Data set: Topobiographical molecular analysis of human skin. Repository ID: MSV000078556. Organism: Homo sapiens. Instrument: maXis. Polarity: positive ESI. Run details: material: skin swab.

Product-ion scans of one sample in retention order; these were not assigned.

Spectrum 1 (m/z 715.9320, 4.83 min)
133.0892:21 134.0857:15 171.1378:38 697.5842:13 704.9327:24 707.4070:14 707.9007:18 713.4490:80 713.9440:59 715.9267:100

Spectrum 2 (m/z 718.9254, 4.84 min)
171.1367:49 331.1665:28 438.2369:30 626.1310:30 674.0360:29 707.4058:33 707.9125:51 715.9218:84 716.4185:100 716.9312:32

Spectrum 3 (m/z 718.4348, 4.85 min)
171.1389:21 261.1167:12 304.1349:12 585.9152:11 707.9130:12 714.4748:17 715.3953:21 715.9207:100 716.4282:41 716.9285:45

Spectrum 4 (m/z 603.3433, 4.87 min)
133.0862:9 171.1384:14 172.1461:10 233.0733:9 251.0919:9 298.1905:11 564.2850:9 571.2393:11 596.5604:9 603.3348:100

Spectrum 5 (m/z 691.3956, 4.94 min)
171.1320:81 173.1387:78 375.2218:100 421.7840:81 422.0454:74 614.7316:78 633.8810:70 669.9854:78 677.7164:78

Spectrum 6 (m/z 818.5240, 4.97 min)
171.0809:6 171.1380:51 172.1402:15 277.0994:6 302.8432:6 349.1734:6 801.4703:18 802.4631:9 802.5056:10 818.5130:100

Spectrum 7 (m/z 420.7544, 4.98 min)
163.0941:12 171.1375:100 172.1398:21 409.7578:19 410.2638:11 412.2385:32 412.7418:29 418.2743:12 418.7760:21 420.7496:56

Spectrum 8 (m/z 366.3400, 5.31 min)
102.0918:5 129.9036:6 206.8738:5 239.0727:4 286.9225:6 324.0331:5 333.2596:6 366.3361:100

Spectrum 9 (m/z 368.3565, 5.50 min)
100.0828:3 102.0895:3 156.0274:4 173.0758:4 175.0509:4 263.9158:5 274.9751:4 337.1978:4 366.1430:5 368.3523:100

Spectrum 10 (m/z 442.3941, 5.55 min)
166.0989:8 227.1977:25 228.2044:12 270.9845:8 341.2005:8 359.2592:8 396.3221:9 412.2232:9 440.3583:9 442.3877:100

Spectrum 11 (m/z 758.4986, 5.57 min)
147.1069:9 199.1692:81 200.1722:13 213.1837:9 221.1378:16 227.1986:15 741.4671:40 742.4639:20 743.0842:9 758.4891:100

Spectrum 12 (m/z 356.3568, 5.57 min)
102.0938:4 191.1015:5 267.9233:4 288.8714:4 309.0680:5 313.9631:4 317.1522:4 354.3368:14 354.4182:4 356.3516:100

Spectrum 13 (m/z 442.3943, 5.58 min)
113.9777:29 199.1674:77 227.2003:100 228.2107:25 229.9183:32 259.8911:32 345.8951:29 379.7994:34 386.8487:34

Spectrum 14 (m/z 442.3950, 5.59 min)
102.0958:23 199.1666:22 227.2024:100 276.8347:20 313.8222:21 339.1763:21 347.8354:23

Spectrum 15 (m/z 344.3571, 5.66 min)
97.9896:6 115.0734:8 163.0733:23 164.0731:7 206.8703:6 215.9035:5 273.9478:6 285.9456:8 342.3370:17 344.3532:100

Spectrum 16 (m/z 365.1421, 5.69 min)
271.8982:43 347.3125:43 363.1128:50 365.1369:100

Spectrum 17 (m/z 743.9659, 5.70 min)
133.0849:12 227.2001:100 228.2051:29 437.2292:12 688.5191:10 732.9747:12 733.4679:14 735.9368:12 741.4752:18 741.9779:44

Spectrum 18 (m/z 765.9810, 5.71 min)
133.0865:15 177.1117:19 227.2001:100 228.2023:19 243.1251:15 481.2611:13 525.2798:15 754.9725:13 763.4917:91 763.9921:94

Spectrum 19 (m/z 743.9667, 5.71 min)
133.0848:25 217.1088:9 227.2014:74 228.2067:10 393.2149:8 597.2745:10 735.9510:9 741.4792:56 741.9791:42 743.9581:100

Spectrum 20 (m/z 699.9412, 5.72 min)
133.0850:28 227.2007:100 228.2062:9 287.1493:12 569.3177:11 688.9371:19 689.4412:17 691.4157:28 697.4550:50 697.9559:55

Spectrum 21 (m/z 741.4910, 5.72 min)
133.0844:13 199.0932:13 227.2010:90 228.2029:20 305.1588:15 349.1802:13 375.1896:14 443.3044:14 732.9666:14 741.4800:100

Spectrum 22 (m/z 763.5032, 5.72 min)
133.0864:17 199.0928:11 227.2014:100 261.1362:9 481.2613:12 525.2918:9 570.3036:11 692.4116:9 715.3185:9 755.9786:12

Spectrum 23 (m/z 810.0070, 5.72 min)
133.0856:27 227.2003:100 228.2017:28 239.1525:15 349.1835:21 481.2645:29 799.5212:14 801.4908:18 807.5229:64 808.0192:53

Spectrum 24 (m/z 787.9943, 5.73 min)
133.0862:24 227.1999:100 228.2017:19 287.1462:16 331.1732:13 331.6719:12 727.1611:11 776.9891:14 785.5021:62 786.0111:44

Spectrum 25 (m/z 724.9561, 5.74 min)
133.0861:19 227.2001:100 228.2038:24 525.2731:10 699.4007:11 716.8082:10 721.9445:73 722.4462:63 722.9474:47 723.4468:24

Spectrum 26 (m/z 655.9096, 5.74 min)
133.0883:8 227.2005:51 228.2033:17 331.1784:10 644.9089:8 645.4260:19 647.3910:20 653.4283:23 653.9276:30 655.9017:100

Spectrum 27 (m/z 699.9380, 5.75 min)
133.0875:11 137.0597:11 227.2006:100 228.2025:25 437.2319:9 688.9384:15 689.4434:10 697.4577:40 697.9542:25 699.9276:88

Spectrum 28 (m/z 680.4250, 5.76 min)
133.0853:12 177.1106:14 227.2012:100 228.2043:35 481.2523:15 669.4094:17 677.3854:25 677.9149:50 678.4187:65 678.9158:33

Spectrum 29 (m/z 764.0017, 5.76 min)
133.0861:9 137.0558:8 177.1105:9 227.2009:100 349.1784:8 481.2580:16 569.3183:10 755.4915:8 757.9640:10 763.9987:61

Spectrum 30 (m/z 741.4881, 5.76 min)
217.1088:7 227.2022:100 229.2088:7 243.1240:6 376.2039:6 619.3100:6 702.4078:8 735.4407:9 735.9469:9 741.4800:45

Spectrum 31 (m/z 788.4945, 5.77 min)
133.0846:15 227.2005:100 228.2029:11 746.4399:9 776.9988:16 777.4978:10 785.5055:47 786.0052:40 786.5080:21 788.4852:59

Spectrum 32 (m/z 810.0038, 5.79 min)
133.0844:18 227.1999:79 228.2045:15 229.2071:7 768.9479:8 799.5111:8 801.4778:8 807.5192:62 808.0202:63 809.9960:100

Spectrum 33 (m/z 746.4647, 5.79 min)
109.1003:10 133.0850:12 227.2003:89 228.2044:22 702.4120:12 735.9474:11 743.4256:15 743.9587:100 744.4589:77 744.9589:34

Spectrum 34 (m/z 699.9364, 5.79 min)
227.2020:100 228.2038:16 229.2089:8 688.9457:8 689.4423:15 691.4115:14 691.9233:12 697.4561:46 697.9550:17 699.9268:75

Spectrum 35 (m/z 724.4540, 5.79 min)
133.0875:8 227.2000:100 228.2043:22 437.2313:8 713.4321:13 713.9227:7 721.4197:26 721.9427:58 722.4432:67 722.9474:33

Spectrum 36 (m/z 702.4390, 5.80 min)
227.2016:99 228.2070:20 349.1835:9 481.2654:9 691.9228:10 692.4284:9 699.3961:20 699.9271:84 700.4359:100 700.9279:22

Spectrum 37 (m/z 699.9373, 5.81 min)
133.0857:9 227.2005:100 228.2035:18 663.4345:5 670.3890:6 677.3914:6 688.9358:14 691.4185:11 697.4564:37 697.9543:30

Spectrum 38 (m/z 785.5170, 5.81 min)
133.0849:27 177.1122:16 199.0914:9 227.2002:100 228.2017:11 287.1479:9 746.4377:9 746.9366:9 779.4799:11 785.5054:69

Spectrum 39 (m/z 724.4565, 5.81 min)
227.2007:100 228.2044:15 349.1809:6 713.4297:11 721.4152:17 721.4692:5 721.9440:64 722.1135:5 722.4416:39 722.9469:31

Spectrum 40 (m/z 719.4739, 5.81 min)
133.0868:9 183.1706:9 217.1116:13 227.2011:100 228.2042:13 349.1867:9 710.9604:21 711.4552:10 713.4268:9 719.4658:79

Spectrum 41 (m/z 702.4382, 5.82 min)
133.0910:10 221.1434:10 227.2011:100 228.2045:23 691.4205:14 691.9271:9 699.3985:12 699.9315:88 700.4329:63 700.9337:32

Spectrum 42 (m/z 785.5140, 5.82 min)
133.0852:10 137.0572:6 227.2001:100 228.2044:26 437.2340:8 575.3613:6 663.3301:6 754.4141:6 776.9925:10 785.5074:93

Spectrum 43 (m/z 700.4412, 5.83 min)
133.0869:13 227.2004:100 228.2020:22 688.9337:9 691.4202:11 691.9191:8 697.4545:33 697.9567:14 698.4645:13 700.4315:48

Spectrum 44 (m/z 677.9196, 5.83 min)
133.0838:16 227.2009:100 228.2044:24 666.9277:13 667.4271:18 668.4188:10 669.9001:14 675.4427:42 675.9449:31 677.9153:68

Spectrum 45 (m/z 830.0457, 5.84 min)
117.0956:8 133.0880:19 227.2001:100 228.2037:22 248.0454:9 287.1472:10 481.2759:10 795.5181:7 826.8798:10 830.0335:45

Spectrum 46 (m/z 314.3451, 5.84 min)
105.0335:6 149.0574:16 177.9884:11 254.9533:8 272.9353:12 296.0589:9 312.1796:8 312.3267:5 312.3658:9 314.3431:100

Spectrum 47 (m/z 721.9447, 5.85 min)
133.0882:9 177.1119:9 227.2004:100 228.2019:17 710.9581:24 711.4444:12 713.4281:20 713.9302:17 719.4650:11 721.9417:26

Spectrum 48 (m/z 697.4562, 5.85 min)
133.0839:10 207.1256:10 227.1987:77 228.2081:12 337.0925:12 485.7010:10 575.7816:11 691.4155:19 691.9236:17 697.4550:100

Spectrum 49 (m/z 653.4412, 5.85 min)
155.9836:11 178.1184:11 227.2015:100 347.7242:11 352.6761:13 642.2177:12 644.9078:23 645.3553:11 645.4165:14 647.8967:18

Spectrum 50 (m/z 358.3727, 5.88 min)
102.0909:3 120.1059:4 129.0146:2 163.0764:3 213.0094:2 251.8358:2 267.9362:2 317.1166:2 356.3497:12 358.3681:100

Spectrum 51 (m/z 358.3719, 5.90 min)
102.0878:2 103.0926:1 163.0762:1 182.9990:1 282.3497:2 292.0869:1 302.1170:1 356.2844:1 356.3514:13 358.3684:100

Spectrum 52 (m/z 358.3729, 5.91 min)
120.0962:14 163.0748:40 164.0730:15 220.9377:18 239.9246:13 257.9937:13 299.1419:13 347.2123:13 356.3179:13 356.3506:100

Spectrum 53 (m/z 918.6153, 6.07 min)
227.2001:100 229.9182:30 247.9355:28 250.9140:32 321.9252:39 453.9439:34 545.9599:33 565.9652:48 677.9777:55 789.9947:72

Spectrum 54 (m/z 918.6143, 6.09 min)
175.9887:37 227.2024:54 247.9312:34 453.9535:55 545.9562:34 565.9674:61 657.9669:39 677.9771:100 789.9928:76 918.6027:50

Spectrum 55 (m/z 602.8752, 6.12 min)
131.1141:7 227.2001:100 228.2042:15 283.2611:7 591.8806:14 592.3897:17 592.8870:11 600.3922:32 600.8957:45 602.8741:62

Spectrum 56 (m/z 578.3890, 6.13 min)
111.0444:8 133.0836:8 227.2009:83 228.2036:17 359.2711:8 569.8699:16 570.3692:19 570.8721:11 575.8896:8 578.3843:100

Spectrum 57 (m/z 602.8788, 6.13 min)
227.2006:100 228.2062:21 481.2652:11 591.8815:25 592.3764:13 592.8788:13 594.3635:20 600.3940:63 600.8997:57 602.8740:91

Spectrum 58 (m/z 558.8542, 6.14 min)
133.0866:10 227.2007:100 228.2040:17 547.8589:15 548.3603:12 548.8569:16 550.3431:9 556.3697:38 556.8719:33 558.8490:76

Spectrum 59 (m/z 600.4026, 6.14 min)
227.2011:100 228.2033:17 252.1578:8 473.8344:8 591.8814:17 592.3966:12 592.8818:13 593.9651:8 598.3254:13 600.3956:90

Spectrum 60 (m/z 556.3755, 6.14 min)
144.0795:6 227.2007:100 228.2068:19 547.8553:20 548.3577:18 548.8535:6 549.3696:5 550.3350:14 550.8391:6 556.3707:55

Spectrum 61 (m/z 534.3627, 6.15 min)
95.0870:5 133.0868:8 227.2008:100 228.2048:18 525.8438:36 526.3458:12 526.8480:9 528.3193:10 528.8242:13 534.3550:75

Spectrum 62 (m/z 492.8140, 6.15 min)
227.2008:100 228.2042:15 481.8174:13 482.3183:10 484.2950:22 484.7976:18 485.2995:7 490.3283:18 490.8326:15 492.8079:37

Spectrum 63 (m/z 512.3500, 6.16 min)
227.2003:100 228.2039:13 261.1354:5 391.1934:5 503.8309:36 504.3323:14 504.8332:11 506.3084:27 506.8106:17 512.3427:44

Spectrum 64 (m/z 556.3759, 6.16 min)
155.0730:10 227.2005:100 243.1475:9 332.1790:8 547.8519:25 548.3668:9 550.3291:15 550.8338:10 553.8796:16 556.3691:47

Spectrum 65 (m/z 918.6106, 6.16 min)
125.0615:3 227.2014:99 228.2038:15 321.9312:6 565.9638:4 677.9752:10 789.9914:5 835.5076:4 901.5657:12 918.6013:100

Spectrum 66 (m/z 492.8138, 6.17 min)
227.2009:100 228.2042:17 481.8199:30 482.3197:12 482.8221:9 484.2933:26 484.7988:17 485.2990:10 490.3318:19 490.8331:22

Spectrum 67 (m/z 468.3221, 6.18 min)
99.0425:8 227.2007:100 228.2027:10 255.2366:11 299.1800:8 384.7516:7 459.8076:49 460.3033:18 462.2818:29 462.7812:27

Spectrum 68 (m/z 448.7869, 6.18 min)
227.2007:100 228.2037:12 230.1061:8 437.7887:6 438.2912:6 440.2706:27 440.7662:13 441.2748:8 446.7948:6 448.7827:26

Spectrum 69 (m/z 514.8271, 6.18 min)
227.2000:100 347.1608:10 503.8300:20 504.3289:32 506.3115:20 512.3412:18 512.4216:13 512.8499:11 513.2485:10 514.8215:51

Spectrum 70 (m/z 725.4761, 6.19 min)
111.0423:4 133.0859:5 177.1096:4 227.2001:100 228.2029:18 255.2303:7 375.2054:4 437.2304:4 487.3266:7 725.4670:21

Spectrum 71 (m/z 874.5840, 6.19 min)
99.0422:5 126.0689:4 227.2003:100 228.2052:10 248.0296:4 355.2494:4 791.4699:6 857.5448:8 858.5596:9 874.5767:58

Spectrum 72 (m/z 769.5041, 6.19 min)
177.1160:5 227.2000:100 228.2046:17 229.2045:5 283.1698:7 349.1862:5 359.2725:6 488.3289:5 703.4254:8 769.4940:27

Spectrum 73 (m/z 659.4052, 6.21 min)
133.0839:3 211.1998:6 227.2047:7 255.2314:11 345.7655:4 617.8458:4 628.3419:4 652.4045:6 654.7426:5 659.3992:100

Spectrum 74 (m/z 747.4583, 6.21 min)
95.0404:6 133.0908:6 168.9939:5 227.2009:11 228.2042:8 255.2293:8 375.1871:5 388.2496:6 721.4515:6 747.4485:100

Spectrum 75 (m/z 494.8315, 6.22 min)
221.1317:12 227.2005:100 228.2000:27 483.8279:30 484.3291:21 484.8361:17 486.3086:12 486.8088:35 492.3448:37 492.8546:32

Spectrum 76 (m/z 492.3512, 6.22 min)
177.1114:13 227.1999:100 228.2016:26 229.2042:11 483.8338:22 484.3316:31 486.3163:29 486.8083:16 490.3160:13 492.3461:76

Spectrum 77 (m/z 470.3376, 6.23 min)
133.0831:12 227.2010:100 228.2051:13 461.8194:16 462.3172:17 464.2942:39 464.7992:10 468.2880:10 468.7987:13 470.3341:34

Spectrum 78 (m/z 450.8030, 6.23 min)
133.0859:10 227.2006:100 228.2037:30 229.2026:8 295.7030:12 439.8040:12 440.3033:14 442.2833:35 442.7860:24 450.7972:55

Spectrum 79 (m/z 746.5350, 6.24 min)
109.1024:3 133.0861:4 177.1106:4 221.1415:4 227.2006:71 228.2030:12 229.2047:3 729.4923:11 730.5000:5 746.5260:100

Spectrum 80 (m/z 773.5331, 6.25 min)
133.0850:11 227.2008:100 228.2058:15 255.2292:38 359.2745:13 360.2771:12 769.0013:16 770.4634:17 771.4618:12 773.5275:12

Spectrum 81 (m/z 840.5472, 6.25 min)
145.0165:36 255.2306:100 338.1078:38 477.8155:36 534.7949:36 639.3484:65 819.1924:38 835.0374:55 835.5327:48 836.5117:73

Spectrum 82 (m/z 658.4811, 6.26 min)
109.1003:4 133.0867:9 221.1347:5 227.2005:100 228.2048:13 255.2303:11 641.4457:35 642.4504:14 643.4579:5 658.4733:95

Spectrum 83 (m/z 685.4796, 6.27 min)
133.0860:23 177.1124:14 227.2001:100 228.2011:23 255.2303:29 256.2352:13 315.2570:13 583.9437:9 671.4967:14 683.4368:9

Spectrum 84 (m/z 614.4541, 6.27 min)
211.1968:6 221.1382:7 227.2001:100 228.2040:20 255.2319:16 256.2373:5 597.4199:21 598.4236:11 599.4231:7 614.4477:67

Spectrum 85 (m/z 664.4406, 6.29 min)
133.0877:39 227.2027:43 255.2323:100 278.1127:54 305.1638:46 432.2721:44 451.7956:41 463.2486:48 616.0132:52 658.9489:52

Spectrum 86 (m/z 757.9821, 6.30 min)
133.0862:21 177.1107:14 255.2321:55 256.2331:32 481.2550:13 716.9155:12 735.4189:15 755.4938:100 755.9931:34 757.9709:70

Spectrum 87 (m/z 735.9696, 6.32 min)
133.0869:12 255.2330:100 256.2326:24 724.9634:17 727.4443:13 732.5471:13 733.4828:33 733.5588:13 733.9802:35 735.9601:57

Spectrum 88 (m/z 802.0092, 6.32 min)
133.0890:16 177.1129:13 255.2328:100 287.1458:13 290.1638:14 353.2216:11 437.2350:14 791.5001:12 799.5251:47 800.0216:57

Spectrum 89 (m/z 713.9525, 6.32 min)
131.0711:8 133.0865:12 211.2087:8 255.2315:100 256.2328:12 437.2294:10 488.8655:9 705.9420:12 711.4697:32 711.9683:23

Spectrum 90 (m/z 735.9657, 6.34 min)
133.0846:27 255.2320:66 256.2379:24 507.2607:18 723.9539:14 732.5458:25 733.4846:63 733.5328:27 733.9871:100 735.9579:67

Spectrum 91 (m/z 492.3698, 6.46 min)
113.1337:20 210.1205:12 296.6934:12 386.8328:12 483.8506:54 484.3495:37 484.8525:24 486.3283:40 486.8285:17 492.3647:100

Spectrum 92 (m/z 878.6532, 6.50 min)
221.1375:8 279.1552:7 320.8772:6 441.1472:6 579.4561:7 678.9698:6 855.1146:6 861.6188:9 862.6150:7 878.6402:100

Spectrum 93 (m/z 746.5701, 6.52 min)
133.0841:5 230.9714:5 269.2394:5 271.2592:8 310.1978:5 362.2382:5 729.5367:12 730.5350:8 731.5357:8 746.5621:100

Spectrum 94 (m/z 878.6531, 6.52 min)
114.1348:46 133.0862:41 271.2658:43 283.2646:100 309.1936:41 327.2079:48 345.1927:41 535.4294:43 861.6274:93 862.6246:43

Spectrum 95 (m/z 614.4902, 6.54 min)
133.0862:7 177.1120:19 221.1366:9 271.2616:11 371.2310:7 415.2542:14 416.2572:7 597.4573:45 598.4680:26 614.4816:100

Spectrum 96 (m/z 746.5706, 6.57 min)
221.1334:50 269.2491:49 270.2581:37 283.2691:39 331.1685:34 375.8187:36 454.8520:40 688.4093:33 729.5388:100 730.5421:57

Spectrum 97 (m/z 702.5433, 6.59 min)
117.0869:3 133.0845:4 177.1122:5 221.1417:4 269.2493:4 685.5090:17 686.5087:9 687.5110:7 699.9465:6 702.5352:100

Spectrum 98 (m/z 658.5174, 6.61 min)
177.1140:18 221.1346:15 271.2572:14 309.2006:8 326.8843:8 459.2780:9 641.4848:30 642.4907:18 643.5019:8 658.5096:100

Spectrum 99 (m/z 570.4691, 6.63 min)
133.0868:26 177.1119:17 256.2434:15 271.2617:16 300.2569:16 327.1913:14 371.2278:16 553.4279:100 554.4322:24 555.4355:12

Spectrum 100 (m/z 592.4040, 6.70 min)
171.1381:10 255.2309:74 256.2371:11 283.2675:11 583.8805:20 584.3875:21 586.3542:11 587.0518:13 588.3721:10 592.3984:100

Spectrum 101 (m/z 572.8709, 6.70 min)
255.2315:100 256.2356:12 561.8742:21 562.3726:17 562.8577:12 564.3539:24 570.3833:46 570.4603:31 570.8849:36 572.8647:81

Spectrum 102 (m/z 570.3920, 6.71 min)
133.0866:8 255.2326:100 256.2386:30 561.8728:45 562.3774:30 562.8719:11 564.3488:20 564.8469:12 568.8042:9 570.3835:99

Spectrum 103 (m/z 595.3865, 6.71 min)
199.1016:8 225.1172:8 255.2303:100 256.2353:10 583.8851:22 584.3762:10 592.3992:41 592.9038:37 593.4010:23 595.3792:33

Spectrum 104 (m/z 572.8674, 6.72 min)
133.0853:11 255.2337:82 256.2340:18 561.8804:16 562.3727:33 562.8730:12 570.3853:32 570.4565:20 570.8843:46 572.8633:100

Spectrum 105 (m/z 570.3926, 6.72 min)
255.2323:100 256.2372:37 398.7758:13 487.1523:13 539.4765:13 561.8719:26 562.3736:18 564.3498:19 566.7056:15 567.8894:17

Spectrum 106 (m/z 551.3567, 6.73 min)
255.2313:100 256.2367:13 539.8619:17 540.3581:18 542.3362:17 542.8371:16 548.3732:22 548.8706:47 549.3752:15 551.3530:42

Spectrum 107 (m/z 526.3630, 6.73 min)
255.2322:100 256.2345:14 257.2360:7 412.7400:8 517.8455:36 518.3455:20 518.8465:17 520.3217:24 520.8312:9 526.3591:62

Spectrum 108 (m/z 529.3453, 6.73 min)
221.1377:9 255.2321:100 256.2339:22 517.8443:11 518.3506:10 520.3235:18 526.3630:14 526.8590:17 527.3619:10 529.3385:34

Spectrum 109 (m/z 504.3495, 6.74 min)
255.2315:100 256.2333:16 495.8305:31 496.3369:24 496.8350:9 497.3280:7 498.3115:28 498.8099:12 499.3030:11 504.3471:50

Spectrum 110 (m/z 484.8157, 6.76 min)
255.2320:100 256.2356:24 473.8173:28 474.3246:22 476.2951:31 476.8004:18 482.3319:21 482.4023:10 482.8357:15 484.8102:64

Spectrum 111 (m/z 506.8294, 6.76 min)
255.2321:100 256.2400:17 495.8328:24 496.3383:18 498.3112:25 498.8125:19 499.3158:9 504.3493:34 504.8474:16 506.8253:53

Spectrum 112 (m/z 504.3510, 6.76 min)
133.0867:17 255.2309:100 256.2340:35 495.8341:60 496.3426:16 496.8293:13 497.3326:10 498.3092:31 498.8120:18 504.3460:34

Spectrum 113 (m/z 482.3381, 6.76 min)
255.2334:100 256.2365:30 465.3061:11 465.3831:13 473.8211:65 474.3202:29 474.8163:12 476.2967:42 476.8058:20 482.3347:36

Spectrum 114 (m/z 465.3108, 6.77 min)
219.1259:16 255.2318:100 256.2347:31 454.2833:18 454.7800:18 455.7898:15 462.2621:13 462.8011:19 463.2963:14 463.8066:15

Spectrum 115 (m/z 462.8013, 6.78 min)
211.2069:8 255.2325:100 256.2354:26 451.8031:25 452.3107:23 454.2884:57 454.7879:30 455.2892:16 460.3279:13 462.7947:37

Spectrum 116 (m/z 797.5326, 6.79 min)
171.1382:9 239.1448:8 255.2321:100 256.2344:28 283.2635:25 305.1597:9 794.0093:20 794.5028:12 795.0034:11 795.4654:12

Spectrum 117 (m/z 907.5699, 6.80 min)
156.0750:9 255.2326:28 283.2663:15 679.3658:10 903.6030:11 904.0619:17 904.6052:17 905.0684:12 905.6017:15 907.5591:100

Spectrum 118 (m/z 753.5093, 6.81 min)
177.1138:7 199.1730:9 239.1483:10 255.2310:100 256.2321:17 283.2632:38 284.2656:16 741.9594:8 750.4674:8 751.9390:8
